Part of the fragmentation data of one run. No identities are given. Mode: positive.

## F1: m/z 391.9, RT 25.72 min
<peaks>
112.5	22
149.0	1000
150.0	32
163.0	50
166.0	26
166.7	505
167.6	15
180.7	41
258.1	14
260.3	271
261.4	12
278.7	827
279.7	42
</peaks>

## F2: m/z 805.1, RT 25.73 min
<peaks>
300.7	10
413.2	1000
414.1	792
431.6	13
432.7	20
443.7	19
476.2	13
477.9	55
481.0	13
520.2	58
603.1	17
609.2	95
752.3	123
759.0	25
777.0	22
787.3	33
</peaks>

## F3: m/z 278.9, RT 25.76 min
<peaks>
86.8	82
149.0	464
166.6	380
190.6	48
204.5	1000
248.9	30
250.4	193
260.5	219
266.6	27
279.1	59
</peaks>

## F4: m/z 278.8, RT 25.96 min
<peaks>
148.9	1000
166.8	447
204.7	534
211.1	56
216.6	90
232.8	69
271.0	18
</peaks>

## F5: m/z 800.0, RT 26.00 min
<peaks>
539.6	151
574.5	536
602.4	743
616.3	533
632.4	165
637.0	1000
760.7	218
798.3	373
</peaks>

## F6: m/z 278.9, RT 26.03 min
<peaks>
130.6	48
148.9	449
166.6	1000
204.8	41
235.8	79
242.9	21
246.8	88
249.9	71
261.7	158
279.0	142
</peaks>

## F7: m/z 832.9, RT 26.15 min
<peaks>
250.9	56
264.9	49
266.9	172
268.9	222
281.1	121
282.8	146
284.7	361
297.0	63
298.5	613
299.9	63
312.0	62
312.8	76
342.4	66
343.8	53
344.5	101
354.8	1000
355.7	83
358.5	184
386.4	170
428.7	229
502.8	344
831.4	134
</peaks>

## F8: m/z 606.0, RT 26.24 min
<peaks>
250.7	64
257.5	43
278.7	61
313.4	47
369.5	67
370.6	122
388.6	64
410.3	149
416.2	43
418.3	90
425.7	547
426.5	70
437.2	99
441.3	42
480.1	41
482.9	170
493.2	732
513.7	54
549.3	1000
550.1	86
595.0	724
596.1	227
</peaks>

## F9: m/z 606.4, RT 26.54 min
<peaks>
352.5	74
360.7	105
362.7	114
369.6	118
370.3	264
410.2	131
419.2	104
425.9	530
426.8	139
437.3	139
440.9	106
482.7	201
484.7	60
493.1	858
493.7	574
494.4	61
514.6	97
549.2	1000
549.8	829
595.0	859
596.1	392
597.0	175
</peaks>

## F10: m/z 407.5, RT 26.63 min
<peaks>
148.7	183
166.5	385
182.9	66
277.0	93
278.7	1000
315.1	165
326.1	107
330.5	158
388.5	211
398.8	305
</peaks>

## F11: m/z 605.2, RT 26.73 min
<peaks>
194.4	27
250.5	30
278.8	28
306.3	85
313.9	85
315.1	29
351.6	47
352.5	82
354.2	43
369.6	46
375.5	49
410.0	99
418.0	73
425.6	152
437.1	84
441.3	36
482.9	176
493.0	860
510.4	34
514.1	57
549.1	710
595.0	1000
</peaks>

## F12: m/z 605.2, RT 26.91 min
<peaks>
210.2	46
306.5	49
313.4	82
362.0	111
369.0	115
369.8	300
370.6	33
384.6	68
409.9	107
417.7	77
418.5	111
425.6	346
437.2	49
463.4	50
482.8	104
487.1	30
493.0	827
496.5	29
514.4	51
549.1	678
595.0	1000
595.6	30
</peaks>

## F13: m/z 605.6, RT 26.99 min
<peaks>
194.5	34
201.7	35
250.4	42
278.8	34
313.5	35
369.5	187
380.9	66
410.0	74
415.3	33
418.3	83
425.0	106
425.7	269
437.0	29
437.7	38
441.0	79
482.1	31
483.0	58
493.2	1000
549.2	612
549.8	147
595.0	979
596.1	102
</peaks>

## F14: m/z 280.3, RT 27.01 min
<peaks>
113.4	124
150.1	63
166.8	690
167.8	1000
222.8	231
265.0	505
266.9	157
</peaks>

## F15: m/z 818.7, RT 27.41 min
<peaks>
280.7	550
413.3	159
426.9	187
427.9	768
507.9	51
535.0	597
574.7	836
622.7	1000
764.2	47
801.2	419
818.7	160
</peaks>

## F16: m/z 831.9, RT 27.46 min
<peaks>
269.0	79
280.8	65
284.7	119
295.8	12
298.2	221
341.7	66
354.8	1000
356.5	157
358.4	129
368.9	33
385.5	38
386.7	35
400.9	172
428.6	106
441.3	109
446.3	105
472.9	113
548.4	20
657.0	25
660.7	265
672.4	28
831.7	17
</peaks>

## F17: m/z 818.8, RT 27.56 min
<peaks>
429.2	616
547.2	71
562.7	179
617.0	248
622.3	146
660.4	354
674.4	202
680.8	617
683.0	654
705.3	203
764.9	156
771.7	670
799.9	1000
800.9	434
</peaks>

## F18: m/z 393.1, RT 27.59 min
<peaks>
112.7	92
113.7	17
149.0	999
150.0	543
151.1	58
162.9	19
163.9	27
166.7	589
167.7	199
168.7	24
180.7	30
181.8	14
190.5	12
245.2	15
256.5	12
259.1	15
259.7	79
260.7	303
261.6	228
278.7	493
279.8	1000
280.6	143
</peaks>

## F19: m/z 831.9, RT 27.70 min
<peaks>
266.8	287
268.8	97
270.8	29
284.8	126
298.5	381
344.6	122
354.9	1000
358.3	174
362.3	38
372.1	64
385.0	92
385.7	60
386.6	101
419.3	103
428.9	218
460.5	56
502.8	113
577.0	29
603.7	83
616.1	42
791.4	98
814.4	36
</peaks>

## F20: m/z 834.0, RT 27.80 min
<peaks>
266.8	180
268.9	178
281.0	83
282.4	219
284.7	250
298.7	342
299.5	190
312.4	107
354.9	1000
355.8	595
356.9	146
358.3	67
359.5	113
386.7	201
387.5	93
414.8	107
428.7	78
429.8	93
431.0	63
502.9	135
503.8	176
577.7	64
</peaks>

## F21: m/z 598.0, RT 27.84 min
<peaks>
177.9	326
242.7	591
249.6	553
298.2	570
305.5	659
354.1	408
354.8	687
355.5	301
361.6	743
386.2	352
410.6	659
417.7	1000
448.7	396
462.3	436
466.9	783
485.3	720
497.7	313
541.0	857
541.7	520
579.0	894
579.9	418
595.3	317
</peaks>

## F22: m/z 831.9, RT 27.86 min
<peaks>
242.9	81
266.7	151
268.9	315
284.7	468
298.4	826
311.9	68
324.9	367
330.5	79
354.8	1000
358.4	149
370.8	86
371.8	55
372.5	105
386.0	107
386.8	67
405.9	56
414.8	112
428.7	184
502.7	62
534.1	56
661.2	128
777.3	96
</peaks>

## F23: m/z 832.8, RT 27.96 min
<peaks>
264.9	32
266.9	99
268.9	125
281.0	75
284.6	205
294.9	26
296.9	25
298.5	401
312.7	82
342.1	28
344.6	28
354.8	1000
355.9	28
358.6	60
372.6	43
384.8	19
386.4	99
428.7	143
460.0	17
488.6	17
502.8	135
576.7	87
</peaks>

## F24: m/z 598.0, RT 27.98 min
<peaks>
186.6	222
193.8	267
249.5	446
298.9	245
305.0	249
305.9	307
346.0	236
354.7	609
361.6	504
368.5	219
386.3	240
418.0	280
467.0	453
484.8	338
485.5	264
498.1	274
499.5	233
541.1	800
541.9	456
579.0	1000
580.1	365
596.2	267
</peaks>

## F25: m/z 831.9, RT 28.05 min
<peaks>
266.8	178
268.5	145
281.0	42
284.8	226
298.7	117
316.5	21
341.1	88
354.9	1000
358.8	31
361.1	85
370.7	19
386.0	38
428.9	180
502.9	108
576.8	21
688.2	100
688.8	42
</peaks>

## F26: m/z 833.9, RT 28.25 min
<peaks>
266.7	250
268.9	318
280.9	164
284.5	232
285.7	193
298.7	524
299.6	180
312.6	87
313.5	105
345.1	75
354.2	87
354.9	1000
355.9	818
360.5	139
372.9	112
373.5	110
386.2	138
387.3	130
414.8	134
429.8	128
502.8	164
503.9	254
</peaks>

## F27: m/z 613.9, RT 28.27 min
<peaks>
321.7	282
350.6	217
355.7	190
383.8	169
387.5	619
388.5	171
391.1	223
452.4	425
462.1	423
463.0	261
464.0	188
494.7	238
499.0	1000
500.4	256
508.8	115
512.7	174
523.9	106
551.6	322
554.2	509
568.9	211
574.7	373
584.9	250
</peaks>

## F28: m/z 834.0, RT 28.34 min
<peaks>
266.8	151
268.9	113
280.8	65
282.2	85
284.6	156
285.5	122
298.6	255
299.5	189
312.7	116
344.3	89
354.8	1000
355.8	447
356.9	94
357.9	143
358.8	88
360.3	120
387.3	99
428.8	121
429.8	216
502.9	128
503.8	251
504.8	173
</peaks>

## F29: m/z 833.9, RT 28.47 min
<peaks>
266.9	151
267.9	124
268.8	199
269.8	148
281.0	260
281.9	79
284.6	313
285.8	250
298.6	308
299.6	276
324.8	77
354.9	1000
355.8	468
356.7	302
358.5	179
359.6	109
372.6	83
386.6	166
415.7	109
429.7	260
502.8	233
503.8	232
</peaks>

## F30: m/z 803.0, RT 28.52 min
<peaks>
412.9	558
509.3	144
607.3	114
608.3	454
610.2	128
614.0	453
645.1	347
672.3	806
687.2	282
689.7	239
728.7	1000
734.1	507
744.1	710
746.0	200
747.3	309
769.6	115
772.2	67
784.2	184
802.9	395
</peaks>

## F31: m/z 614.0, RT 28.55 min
<peaks>
361.8	414
362.7	106
377.4	197
378.5	106
386.6	239
390.6	167
410.9	115
418.6	218
427.2	193
434.4	215
462.9	683
477.4	248
480.6	125
496.5	135
498.0	235
498.9	558
510.8	123
569.1	312
574.2	130
575.0	1000
576.1	585
610.6	610
</peaks>

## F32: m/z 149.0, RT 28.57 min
<peaks>
104.4	134
115.8	90
116.7	962
121.3	54
134.4	139
148.8	1000
</peaks>

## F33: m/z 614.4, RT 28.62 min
<peaks>
200.4	117
256.8	166
280.0	113
315.8	314
352.0	107
356.1	298
362.5	224
377.9	153
386.9	259
391.0	189
404.4	192
418.4	208
457.0	256
463.0	236
498.6	159
517.5	119
568.9	1000
574.8	453
575.9	859
576.8	417
593.1	127
610.7	127
</peaks>

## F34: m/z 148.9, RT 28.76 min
<peaks>
72.6	137
78.8	180
92.9	145
98.7	166
120.7	397
131.0	61
145.9	194
148.8	1000
</peaks>

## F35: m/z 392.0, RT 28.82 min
<peaks>
112.7	35
148.4	20
149.0	1000
149.9	48
163.6	13
166.7	641
259.8	62
260.5	169
261.7	13
278.7	747
279.8	50
</peaks>

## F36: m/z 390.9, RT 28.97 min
<peaks>
112.5	43
149.0	1000
166.7	489
260.0	48
260.7	60
276.9	11
278.7	687
</peaks>

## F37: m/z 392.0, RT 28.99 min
<peaks>
112.7	29
149.0	1000
150.0	21
166.7	420
258.9	21
260.5	140
277.8	13
278.7	645
279.7	34
</peaks>

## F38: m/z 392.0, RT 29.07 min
<peaks>
112.8	23
149.0	1000
149.8	21
166.7	510
259.3	17
260.5	208
277.9	51
278.7	723
279.5	13
</peaks>

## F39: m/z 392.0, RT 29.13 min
<peaks>
112.7	38
149.0	1000
149.9	20
166.7	516
259.8	41
260.5	201
278.7	833
279.6	12
</peaks>

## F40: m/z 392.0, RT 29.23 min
<peaks>
112.5	20
149.0	1000
166.8	537
167.6	14
258.6	11
259.6	29
260.5	182
278.7	817
279.8	35
</peaks>

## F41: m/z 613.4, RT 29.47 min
<peaks>
192.9	131
355.8	294
361.9	652
384.8	297
416.9	1000
436.5	557
462.0	359
462.7	100
480.7	46
500.5	150
566.7	512
573.3	121
574.1	132
575.3	492
579.1	543
609.6	107
</peaks>

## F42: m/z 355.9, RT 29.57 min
<peaks>
266.9	169
268.0	146
268.9	65
270.0	113
283.6	57
284.6	1000
285.7	286
286.6	55
287.6	45
299.7	81
</peaks>

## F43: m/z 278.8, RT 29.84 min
<peaks>
149.1	282
165.9	56
166.7	689
204.6	1000
217.0	49
252.3	43
260.9	35
261.8	78
</peaks>

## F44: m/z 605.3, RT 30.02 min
<peaks>
250.2	51
250.8	39
278.6	63
354.1	58
388.0	48
390.6	41
410.2	157
418.3	184
422.8	86
424.9	109
437.0	59
447.9	41
464.4	40
482.9	142
484.0	37
493.1	897
500.9	73
549.3	1000
595.0	990
595.9	76
601.3	43
605.1	44
</peaks>

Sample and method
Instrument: LCQ Advantage
Run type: medium control
Treatment: untreated
Dataset: Biofilm inhibitor taurolithocholic acid alters colony morphology, specialized metabolism, and virulence of Pseudomonas aeruginosa
Keywords: Bile acids, biofilms, taurolithocholic acid
Repository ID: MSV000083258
